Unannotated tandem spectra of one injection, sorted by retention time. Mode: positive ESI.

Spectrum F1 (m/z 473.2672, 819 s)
128.1155, 8
139.0925, 15
161.0396, 15
167.0927, 10
181.0695, 14
193.0472, 12
207.0083, 11
221.1757, 9
223.1939, 9
234.2079, 24
272.2772, 11
284.2322, 11
289.2846, 9
291.1194, 19
367.3319, 14
385.2740, 13
391.3734, 12
396.1978, 17
397.1735, 15
399.2459, 22
403.1893, 11
415.2801, 16
417.2686, 37
427.2222, 14
455.1223, 100
455.9846, 35
459.8512, 11
461.9860, 24

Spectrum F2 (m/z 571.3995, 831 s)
129.0368, 26
133.0266, 12
137.0582, 21
200.2510, 15
201.2405, 15
273.3037, 25
313.3520, 15
335.3376, 13
341.2036, 17
351.2744, 16
369.4350, 17
371.2553, 13
372.0897, 29
394.3286, 15
401.4903, 20
406.8689, 31
451.1241, 26
489.2108, 100
495.5119, 14
497.3709, 29
511.2567, 59
513.2889, 32
515.2849, 36
553.1439, 52
553.8191, 27
554.4746, 75
556.6061, 11
562.8364, 37

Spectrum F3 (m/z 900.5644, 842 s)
219.0930, 16
220.2704, 5
285.3159, 2
317.3651, 3
353.1870, 3
509.6876, 8
559.5889, 9
602.2389, 16
614.3639, 8
623.4086, 9
624.6406, 5
682.4963, 11
756.3173, 13
757.0352, 6
759.8259, 3
786.7817, 4
813.8858, 14
815.6341, 26
818.4366, 31
839.0270, 19
840.5840, 100
841.8947, 29
842.6165, 19
852.6396, 6
857.1465, 8
862.3851, 22
882.6685, 22
883.6037, 25

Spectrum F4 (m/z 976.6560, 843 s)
457.2807, 38
513.3597, 25
563.2776, 11
569.4230, 21
605.3056, 1
619.3779, 3
620.2502, 2
621.1232, 6
621.9002, 11
622.6499, 29
623.2772, 100
625.5386, 4
675.3555, 10
677.2959, 5
678.1784, 24
679.1938, 64
681.6558, 2
731.5842, 6
733.1660, 1
734.1415, 9
735.3456, 25
737.0220, 1
790.1890, 1
791.1384, 4
843.8430, 1
865.7553, 1
891.8981, 2
931.0326, 1

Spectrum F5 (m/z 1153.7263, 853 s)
680.8641, 38
718.7980, 16
743.3295, 10
744.5567, 35
791.6162, 60
818.6058, 20
825.6669, 29
875.7614, 26
896.6036, 37
950.7753, 26
968.4672, 24
996.6722, 22
1000.7628, 35
1010.0955, 22
1021.6776, 23
1026.0525, 25
1033.5834, 25
1036.0171, 21
1071.7103, 11
1086.5073, 19
1093.7069, 100
1106.7260, 34
1109.9109, 83
1117.6996, 15
1122.3496, 75
1123.6005, 28
1135.9520, 82
1137.0026, 41

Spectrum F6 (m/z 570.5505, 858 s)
121.1058, 4
123.0213, 6
135.1442, 10
149.0799, 3
151.1433, 5
163.1214, 6
225.1335, 42
227.1693, 3
254.2426, 28
263.0878, 2
268.3143, 14
271.3389, 6
272.3044, 100
281.2972, 4
308.3494, 2
328.3703, 9
331.3000, 2
371.2625, 18
397.3532, 2
488.3790, 3
496.6555, 7
502.2384, 2
512.3738, 4
514.6019, 3
517.6068, 3
528.2437, 3
552.4996, 6
553.4262, 19

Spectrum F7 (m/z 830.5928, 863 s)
265.9590, 13
283.0109, 15
285.8802, 17
311.2810, 18
340.3111, 13
476.2362, 15
524.4913, 16
532.4269, 16
548.5596, 33
570.6107, 100
571.5106, 27
625.5243, 15
645.4962, 56
708.4034, 28
717.5414, 15
743.6791, 33
748.5965, 25
753.7856, 14
770.1631, 39
771.2468, 63
772.3685, 40
778.0141, 22
780.7057, 19
787.5023, 13
794.4506, 26
812.4934, 23
813.6176, 21
821.1377, 15

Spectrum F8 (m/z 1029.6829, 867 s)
443.2910, 9
670.4149, 18
679.3733, 31
691.2131, 7
744.6958, 32
751.6614, 14
798.5936, 12
801.3177, 43
853.5787, 23
868.2812, 33
888.7864, 20
896.7112, 17
899.6296, 24
900.6970, 27
913.6266, 19
921.5918, 16
941.8182, 16
944.4181, 100
945.3572, 51
947.7603, 32
955.2023, 12
961.5442, 44
962.4994, 24
969.8395, 46
971.6837, 44
993.3990, 10
999.2823, 36
1011.7379, 45

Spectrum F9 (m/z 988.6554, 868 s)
469.1469, 28
525.2838, 12
563.2664, 6
581.2676, 16
617.4026, 1
619.4188, 1
632.5133, 2
633.7433, 19
635.1011, 100
635.7219, 2
637.3244, 5
675.3575, 3
689.0772, 2
690.2529, 26
691.1926, 41
691.8669, 4
692.7779, 2
693.3799, 4
731.4777, 5
745.6152, 3
746.5962, 15
747.3660, 16
802.4991, 2
803.4376, 3
845.6010, 1
903.4399, 3
928.4321, 1
970.9432, 1

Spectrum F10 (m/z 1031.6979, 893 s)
290.9081, 17
309.3348, 21
410.8270, 21
571.3883, 37
673.1755, 18
676.7534, 27
693.3641, 19
747.4505, 35
748.7804, 23
775.4456, 42
823.8787, 21
913.7820, 41
914.4805, 26
915.5454, 30
949.5533, 47
957.7819, 19
963.5640, 32
969.3646, 20
971.5477, 100
972.5658, 25
974.4033, 19
975.4250, 26
985.6748, 27
986.3707, 18
994.4205, 57
995.3322, 37
1013.6377, 28
1014.6417, 28

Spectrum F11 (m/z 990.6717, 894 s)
471.2369, 38
527.2971, 19
563.2775, 8
583.3651, 26
584.1270, 1
619.4095, 6
634.9677, 7
635.9940, 14
637.1512, 100
637.8627, 2
639.4432, 4
675.4695, 5
691.1552, 3
691.7919, 4
692.6754, 32
693.3998, 39
694.5451, 2
695.4995, 6
731.4645, 6
747.7855, 7
748.7350, 12
749.3531, 15
787.6005, 1
804.3185, 3
805.6127, 4

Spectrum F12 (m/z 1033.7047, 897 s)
447.2870, 30
467.7505, 18
502.5211, 86
672.1071, 42
690.6443, 19
700.6898, 45
731.5143, 38
752.1263, 36
754.0323, 41
755.7338, 23
769.9091, 24
803.5557, 18
853.5701, 61
880.5923, 18
915.6414, 30
929.5280, 36
946.0024, 90
948.4649, 50
951.6468, 84
954.6299, 30
964.7323, 23
972.5316, 25
973.6641, 100
975.6536, 54
991.8134, 18
996.7437, 74
1015.8751, 18
1016.6951, 46

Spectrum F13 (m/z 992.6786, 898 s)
471.2728, 20
472.2270, 37
473.2629, 20
527.3239, 8
528.2754, 16
529.4159, 11
564.3154, 6
565.2803, 4
583.3599, 11
584.4300, 22
585.3977, 14
621.2608, 6
635.8350, 8
637.1803, 67
638.2688, 100
639.2463, 74
640.4568, 5
693.1381, 22
693.8023, 24
694.4308, 64
695.3137, 43
696.4921, 4
697.4665, 5
733.4270, 8
749.2949, 11
750.2236, 24
751.2601, 25
807.5270, 7

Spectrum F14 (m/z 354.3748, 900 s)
85.9956, 4
88.0979, 17
97.1217, 5
100.0131, 10
106.1227, 10
137.1766, 8
144.1781, 19
150.1756, 7
158.1586, 4
164.1091, 6
166.1156, 5
181.1246, 33
191.1514, 7
223.9006, 21
228.1637, 11
263.2482, 22
270.7616, 13
278.2190, 9
284.3129, 81
309.3643, 78
311.3562, 14
318.2508, 33
319.3044, 31
337.3858, 54
354.3780, 100

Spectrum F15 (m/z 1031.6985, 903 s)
286.9306, 18
401.4565, 17
449.4636, 39
549.6305, 14
585.5266, 16
603.6636, 21
635.4280, 37
703.3406, 18
766.5800, 27
856.6295, 15
879.8890, 20
901.2631, 16
913.6290, 16
916.3156, 41
929.4868, 25
943.9555, 21
944.7418, 22
946.6064, 28
947.7345, 40
949.7603, 15
963.9395, 20
968.5075, 16
969.8809, 53
973.9856, 32
995.5649, 24
1010.2686, 27
1013.5242, 83
1031.7122, 100

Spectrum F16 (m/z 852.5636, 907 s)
113.9564, 2
143.1818, 3
163.1889, 3
184.0743, 100
194.8822, 3
204.8219, 3
211.8180, 3
286.9923, 30
335.1012, 3
357.0952, 3
394.7795, 3
487.9429, 3
668.2684, 3
819.4034, 3

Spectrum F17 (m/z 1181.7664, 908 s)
301.1194, 22
420.1558, 25
489.1917, 29
564.7888, 40
587.4316, 25
599.2302, 20
656.6971, 28
671.7353, 26
705.4296, 45
857.7907, 29
879.1943, 67
898.1529, 32
903.4634, 100
925.5688, 32
950.4546, 19
955.0900, 53
963.6533, 33
988.3759, 21
1010.7780, 53
1038.6090, 29
1075.7340, 27
1096.5411, 44
1099.3450, 27
1121.5291, 54
1123.6097, 23
1137.3650, 39
1148.7957, 26
1162.8245, 39

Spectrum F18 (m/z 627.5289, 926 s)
147.1131, 1
157.0906, 1
159.1264, 1
171.1496, 1
176.1686, 1
203.1160, 3
204.1776, 3
241.1099, 1
265.2779, 2
266.2660, 2
267.2392, 1
269.2958, 5
270.2162, 5
271.1992, 2
287.3529, 1
322.2340, 1
338.3652, 2
339.3109, 65
340.3004, 100
341.3042, 52
343.2881, 1
345.4017, 1
393.2028, 1
394.2801, 3
395.3121, 2
469.3712, 1
534.5555, 1
609.6322, 2

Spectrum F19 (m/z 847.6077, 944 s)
283.0602, 57
284.1013, 29
459.4891, 22
461.4377, 14
462.4451, 17
489.1748, 15
492.1838, 19
505.2595, 44
506.3765, 11
509.4288, 100
517.2578, 13
549.7665, 15
564.0338, 13
565.5830, 42
575.4917, 13
587.4879, 37
625.4291, 11
648.6662, 24
662.6181, 38
730.8974, 12
760.6099, 15
765.6313, 36
787.7547, 37
788.6575, 34
789.8876, 32
815.7369, 20
828.4785, 24
830.3068, 25

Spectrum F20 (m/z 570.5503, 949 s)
121.1224, 5
123.0881, 6
125.1269, 2
131.1439, 1
135.0445, 12
137.1369, 4
149.0127, 7
151.1974, 3
153.1344, 3
163.1516, 3
164.1894, 1
165.1911, 1
167.1624, 1
177.2181, 1
186.2338, 2
225.1862, 46
254.2810, 21
271.2974, 5
272.3096, 100
281.2982, 1
283.3138, 1
328.3441, 14
496.5624, 13
514.5480, 2
553.5060, 1

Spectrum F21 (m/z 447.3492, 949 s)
83.0502, 1
85.0501, 42
86.0979, 11
99.0543, 37
100.1117, 11
141.0584, 96
142.1344, 50
149.0540, 12
150.0081, 5
166.9796, 2
288.9796, 61
290.1428, 100
307.1259, 25
308.1889, 29
395.0247, 1
401.4715, 2
429.3500, 4
430.3989, 5
432.0493, 5
439.7279, 2

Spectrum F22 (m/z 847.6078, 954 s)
221.9690, 10
223.0562, 6
282.9856, 90
284.0248, 40
285.1038, 7
416.4491, 5
428.3976, 6
444.3630, 6
459.3317, 7
461.3349, 8
491.1500, 6
563.7608, 16
564.5950, 21
565.5452, 17
585.3694, 14
586.6538, 18
587.5528, 21
588.6581, 5
626.7621, 5
632.5618, 6
648.5289, 22
662.8471, 10
746.5560, 23
788.3853, 11
789.5895, 100
828.8988, 11
829.7845, 31
830.7112, 6

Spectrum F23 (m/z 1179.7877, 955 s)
328.2006, 18
516.5060, 42
521.4965, 17
591.0871, 36
592.5502, 12
697.7585, 32
781.6738, 13
795.6351, 20
819.5019, 31
820.3585, 28
823.4748, 22
835.7223, 23
837.7641, 17
847.4600, 30
867.7125, 100
874.9604, 67
877.0483, 18
891.9168, 18
915.2350, 31
937.1921, 38
937.8431, 14
1035.1660, 51
1061.7576, 11
1093.6150, 17
1105.5959, 17
1111.7769, 16
1123.3011, 80
1125.4684, 57

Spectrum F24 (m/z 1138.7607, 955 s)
149.0607, 3
163.1129, 8
205.1223, 7
219.1757, 45
253.2537, 2
286.9926, 3
324.0654, 2
382.1470, 2
415.1783, 17
471.2409, 12
527.3032, 9
563.2308, 100
583.3785, 2
600.8274, 2
619.2935, 62
675.3572, 70
711.2833, 10
729.2943, 8
731.4195, 79
767.3503, 5
787.4830, 35
823.4105, 5
843.5453, 34
874.5607, 5
879.4770, 5
899.6116, 5
935.5458, 3
973.2959, 2

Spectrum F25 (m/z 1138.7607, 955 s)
563.2397, 43
619.3069, 42
675.3528, 63
676.1321, 2
726.1367, 2
727.0676, 5
728.3810, 39
729.2874, 100
731.4065, 85
783.1815, 7
784.5163, 56
785.3472, 82
786.2568, 3
787.4520, 22
837.9345, 2
839.0176, 5
839.8052, 10
841.1564, 88
843.5114, 19
874.6608, 2
879.4968, 2
894.7255, 2
895.5674, 3
896.7838, 21
897.5669, 20
899.5298, 3
952.7141, 2
953.4078, 6

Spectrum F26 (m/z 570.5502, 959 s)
121.0305, 7
123.0705, 6
125.0897, 3
130.0520, 1
135.0834, 10
137.1781, 4
139.1265, 2
144.1387, 2
149.1060, 7
151.1128, 3
153.1786, 4
163.0968, 4
172.2242, 3
186.2321, 2
207.1842, 3
223.2687, 1
225.1839, 45
254.2489, 25
268.3260, 3
270.3212, 1
271.3274, 3
272.2763, 100
310.2918, 2
328.3050, 13
371.2656, 1
548.4562, 1
553.4710, 3
570.5464, 6

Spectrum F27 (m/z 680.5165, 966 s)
125.0000, 1
184.0459, 2
184.0744, 100
185.0780, 28
186.0788, 13

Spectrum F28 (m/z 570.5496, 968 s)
121.0465, 5
125.1507, 4
135.1344, 9
137.1082, 4
149.1782, 7
151.1770, 3
153.1386, 2
158.1366, 3
163.1028, 5
165.1998, 1
177.1762, 1
198.2441, 1
207.1860, 2
209.2150, 1
225.1813, 52
254.3052, 21
271.1738, 7
272.3124, 100
283.3506, 2
299.2693, 1
310.3760, 1
328.3687, 11
496.5160, 11
514.5770, 1

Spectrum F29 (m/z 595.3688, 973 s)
223.0533, 15
239.1884, 15
308.1721, 30
309.2969, 8
311.3091, 90
312.3138, 53
328.8546, 13
339.4156, 6
342.2451, 23
383.3887, 7
414.2568, 25
445.3657, 6
454.3968, 39
458.7558, 68
465.4767, 26
478.3539, 30
508.6205, 24
519.1970, 37
521.1724, 36
523.6486, 4
527.5352, 14
535.8503, 8
539.4212, 14
561.7168, 25
576.6799, 45
577.6688, 100
578.7788, 32

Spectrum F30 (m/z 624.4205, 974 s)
189.1760, 2
201.2000, 4
244.1989, 2
295.1301, 7
306.3422, 3
309.2884, 2
318.0594, 3
326.8166, 4
338.3162, 5
339.2970, 12
340.3552, 2
441.5099, 3
463.1133, 2
499.4315, 5
515.4789, 5
525.5417, 2
534.7466, 3
537.3204, 100
562.4592, 3
563.5541, 3
564.6196, 6
566.3948, 7
567.0912, 4
568.1464, 5
589.7601, 3
605.5476, 8
606.6081, 14
607.4589, 7

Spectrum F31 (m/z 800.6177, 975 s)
103.8575, 2
134.0212, 2
144.8797, 2
146.9825, 50
150.8053, 2
184.0742, 17
211.2571, 3
236.9104, 2
301.8467, 2
316.0854, 2
324.0544, 2
344.0280, 2
413.2127, 3
460.2517, 7
461.2593, 6
470.2685, 2
513.2419, 4
520.4661, 2
537.0396, 2
554.7897, 2
595.4739, 22
616.5098, 5
617.4557, 100
659.0444, 2
712.4904, 13
713.4929, 14
720.3506, 2
741.4490, 17

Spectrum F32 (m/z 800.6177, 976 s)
184.0112, 1
231.0543, 2
459.1879, 3
460.2639, 6
461.2393, 7
462.3602, 2
569.5794, 1
570.5803, 3
617.4512, 17
712.5375, 14
713.5334, 7
740.7653, 14
741.4874, 100
742.1303, 5
781.6874, 2
782.7225, 1

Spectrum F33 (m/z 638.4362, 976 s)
102.1283, 100
146.9826, 16
474.4688, 3
514.4078, 1
514.4622, 54

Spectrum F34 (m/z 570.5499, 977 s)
121.1331, 7
122.1514, 1
123.1266, 5
125.1206, 3
135.0721, 10
136.1358, 1
137.1429, 4
149.0778, 8
151.1390, 4
153.0351, 3
157.1916, 1
163.1422, 4
167.2080, 1
177.0932, 2
180.8862, 1
187.1960, 1
198.2544, 1
207.2078, 6
209.2189, 1
212.2344, 1
225.1981, 51
254.2619, 22
271.3386, 4
272.2486, 100
283.2397, 2
328.3210, 14
496.5016, 13
514.5280, 4

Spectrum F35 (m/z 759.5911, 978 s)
184.0823, 38
195.0391, 12
275.3292, 12
327.3563, 20
341.4172, 23
355.9687, 21
419.1417, 25
471.3998, 16
504.9366, 12
515.7208, 28
542.3744, 20
568.5071, 10
572.8409, 14
585.5106, 12
587.5435, 22
599.5484, 16
618.5469, 48
636.8445, 25
642.4027, 10
674.5092, 25
677.0803, 10
697.5927, 21
700.0511, 23
700.6915, 100
701.6160, 77
716.5433, 21
741.2163, 41
741.8851, 29

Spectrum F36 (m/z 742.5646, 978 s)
184.0732, 100
228.9588, 3
309.2919, 7
364.3907, 7
419.4722, 3
461.3108, 4
506.7560, 6
521.5087, 3
535.6426, 14
554.4172, 3
559.5417, 6
570.6982, 23
601.6340, 12
606.6841, 4
613.6788, 4
614.6789, 3
617.3569, 3
618.5981, 57
644.7164, 4
668.1302, 4
682.9977, 15
683.6092, 87
684.6613, 6
697.8748, 5
699.7494, 3
723.1674, 9
724.6599, 13
725.6140, 5

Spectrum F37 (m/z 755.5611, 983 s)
168.9676, 1
184.0531, 2
184.0744, 100
185.0780, 14
202.1172, 2
223.2804, 1
257.1450, 1
262.9279, 1
290.1530, 2
299.2625, 2
323.9990, 2
324.0338, 2
342.1215, 1
347.1464, 1
353.2088, 2
356.3418, 1
404.3896, 2
484.1770, 1
499.3874, 3
517.4026, 3
570.5488, 15
592.3528, 1
652.0432, 1
737.6188, 7

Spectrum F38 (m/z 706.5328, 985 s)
184.0561, 100
185.0677, 31
186.0494, 13

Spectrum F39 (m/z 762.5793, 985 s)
116.9835, 4
121.0009, 4
184.0744, 100
185.0777, 4
190.2142, 5
194.0372, 5
241.9799, 5
257.9370, 4
324.0641, 9
332.9465, 5
358.3759, 4
411.1754, 5
479.9764, 4
486.1151, 5
621.4955, 8
657.8649, 5
684.1996, 5
695.2293, 5

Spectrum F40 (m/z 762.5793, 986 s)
183.9381, 22
185.0664, 3
450.4163, 3
476.5583, 8
494.4099, 4
496.4707, 3
508.4006, 4
522.4803, 3
533.7695, 3
548.5316, 3
549.7682, 9
550.4659, 12
563.5850, 10
575.5804, 8
576.6264, 6
577.5471, 26
579.5443, 3
588.6437, 3
621.4821, 100
622.5728, 3
637.0229, 3
696.5450, 3
701.6063, 3
702.7065, 4
703.6393, 4
704.6246, 41
727.2472, 4
744.7654, 9

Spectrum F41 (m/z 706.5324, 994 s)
125.0003, 1
184.0743, 100
184.1031, 2
185.0779, 27
186.0788, 11

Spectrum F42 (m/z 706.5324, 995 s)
183.9891, 100
184.9910, 33
186.0049, 12
565.5534, 2

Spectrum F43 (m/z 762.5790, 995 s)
109.1017, 4
122.1484, 3
138.0527, 4
177.8480, 4
184.0743, 100
187.9453, 4
208.9864, 4
234.0293, 4
297.8768, 4
337.2758, 9
355.8064, 5
386.3588, 4
454.7284, 4
542.4943, 5
542.5728, 4
556.8491, 5
579.4888, 9
595.1224, 4
605.9171, 4
621.4925, 17
640.9244, 5

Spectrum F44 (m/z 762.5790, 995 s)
184.0011, 13
337.3922, 2
449.3943, 1
450.2947, 1
482.4112, 2
550.3997, 2
563.6412, 3
577.6374, 6
590.3205, 1
621.5020, 100
702.5195, 3
703.5892, 10
704.6339, 4
719.5154, 1
727.5069, 2
732.1906, 3
744.1779, 2
744.8497, 2

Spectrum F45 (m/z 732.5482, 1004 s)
184.0324, 100
185.0043, 27
186.0305, 11

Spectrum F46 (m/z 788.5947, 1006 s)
184.0674, 32
185.0484, 4
278.9077, 4
343.2742, 4
450.3931, 4
476.5192, 8
485.6645, 5
496.2077, 4
503.5001, 3
567.6906, 4
577.5697, 23
589.6107, 17
601.6045, 10
603.5146, 47
604.2606, 7
610.6605, 6
629.6664, 3
647.7139, 30
655.6888, 4
666.0657, 4
669.4904, 5
728.6236, 32
729.5725, 44
730.5970, 100
732.5321, 3
745.5309, 5
770.7184, 28
771.5199, 7

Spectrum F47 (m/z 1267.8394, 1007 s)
379.1705, 11
630.5975, 12
694.2947, 9
726.5896, 28
731.8049, 9
754.6311, 17
912.2615, 11
919.6271, 11
929.7054, 8
931.7089, 8
932.6027, 14
985.6581, 22
1025.8680, 13
1041.3182, 16
1041.9202, 37
1097.7014, 100
1105.7167, 12
1129.8900, 14
1140.5338, 9
1165.3712, 12
1192.0406, 13
1197.3563, 8
1209.1763, 11
1209.8513, 34
1210.9453, 13
1235.9545, 8
1248.8777, 13
1249.9261, 19

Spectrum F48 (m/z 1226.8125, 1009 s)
749.4178, 1
819.5426, 1
875.5145, 2
929.3821, 1
931.6417, 5
967.5051, 1
984.4680, 1
985.4687, 7
1023.6033, 1
1040.3258, 5
1041.5360, 32
1096.4639, 5
1097.5854, 66
1098.5011, 2
1151.8743, 6
1153.5208, 100
1154.4241, 3
1209.5958, 1

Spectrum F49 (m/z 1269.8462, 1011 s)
563.1851, 13
569.5016, 21
637.1857, 21
703.4371, 22
819.5437, 13
875.6545, 5
876.9505, 12
929.3472, 6
930.3273, 10
932.5089, 27
984.2292, 13
985.5350, 12
986.5065, 18
987.2859, 31
1024.7906, 24
1040.5286, 18
1041.6141, 77
1042.2598, 28
1042.8621, 100
1043.6655, 26
1097.9255, 58
1098.8075, 99
1154.0956, 7
1155.1475, 27
1155.9847, 14
1225.8676, 63
1231.7358, 17
1250.9800, 8

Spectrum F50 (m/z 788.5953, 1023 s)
184.0894, 32
207.0647, 3
358.3423, 4
367.2883, 3
368.3633, 6
389.2885, 4
398.4617, 2
415.2531, 3
506.4647, 4
519.6327, 4
547.0518, 3
577.7759, 6
580.8144, 4
589.6728, 4
601.7095, 7
603.5637, 65
605.6797, 3
647.6081, 55
690.8415, 5
712.6503, 3
730.0885, 28
730.7401, 100
731.4196, 3
744.4965, 3
752.7848, 6
770.0134, 11
770.7087, 23
771.7232, 12

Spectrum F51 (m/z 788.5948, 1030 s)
95.0863, 3
100.0064, 3
115.9096, 3
121.1025, 5
125.0001, 2
126.0457, 3
130.1552, 3
184.0742, 100
210.9800, 6
265.2557, 7
298.7365, 2
306.0718, 3
339.2957, 6
505.8988, 3
513.2472, 3
568.1921, 3
584.5421, 3
592.9711, 3
596.7898, 3
603.5404, 18
641.2604, 3
647.5081, 4

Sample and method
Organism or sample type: Homo sapiens
Instrument: LTQ Orbitrap Velos
Treatment: viral protein ORF3a plasmid
Strain: HEK293T
Time: 48 h
Material: cells
Data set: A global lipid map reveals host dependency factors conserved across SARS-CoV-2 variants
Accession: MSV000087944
